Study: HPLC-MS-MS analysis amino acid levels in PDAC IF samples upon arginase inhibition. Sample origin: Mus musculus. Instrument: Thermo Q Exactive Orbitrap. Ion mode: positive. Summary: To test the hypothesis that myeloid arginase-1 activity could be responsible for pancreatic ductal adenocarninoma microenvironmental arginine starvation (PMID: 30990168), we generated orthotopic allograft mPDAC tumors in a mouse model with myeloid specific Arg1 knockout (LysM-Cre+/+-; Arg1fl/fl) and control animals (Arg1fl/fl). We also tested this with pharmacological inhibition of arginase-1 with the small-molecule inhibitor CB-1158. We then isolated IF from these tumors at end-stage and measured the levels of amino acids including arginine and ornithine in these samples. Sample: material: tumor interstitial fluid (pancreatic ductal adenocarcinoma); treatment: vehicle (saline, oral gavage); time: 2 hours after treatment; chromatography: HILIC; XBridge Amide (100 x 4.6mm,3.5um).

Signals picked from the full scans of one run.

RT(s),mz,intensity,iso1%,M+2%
558,183.965,9.5e4,-,-
558,202.935,7.4e4,-,-
559,67.248,4.4e5,-,-
559,187.009,4.2e5,-,-
559,246.923,2.9e5,-,-
559,410.929,2.0e5,-,-
559,299.983,9.6e4,-,-
560,164.920,4.1e5,-,-
560,200.041,3.4e5,-,-
560,104.980,3.3e5,-,-
560,160.034,2.5e5,-,-
560,105.005,1.9e5,-,-
562,284.985,3.7e5,-,-
562,146.024,3.1e5,-,-
562,146.013,3.0e5,-,-
562,106.039,2.7e5,-,-
562,105.038,2.7e5,-,-
562,396.985,2.4e5,-,-
562,228.983,2.4e5,-,-
562,478.988,1.7e5,-,-
562,185.811,1.5e5,-,-
562,285.056,1.5e5,-,-
562,380.027,1.4e5,-,-
562,285.150,1.1e5,-,-
562,364.046,1.1e5,-,-
562,105.495,1.1e5,-,-
562,173.983,9.9e4,-,-
562,146.084,9.3e4,-,-
563,147.016,2.4e5,-,-
563,256.987,9.4e4,-,-
565,271.065,1.6e5,-,-
565,104.493,1.6e5,-,-
566,186.981,5.4e5,-,-
566,136.006,2.0e5,-,-
567,187.089,4.4e5,-,-
567,87.749,2.7e5,-,-
567,132.003,2.4e5,-,-
567,300.012,2.0e5,-,-
567,123.003,1.3e5,-,-
567,115.069,1.1e5,-,-
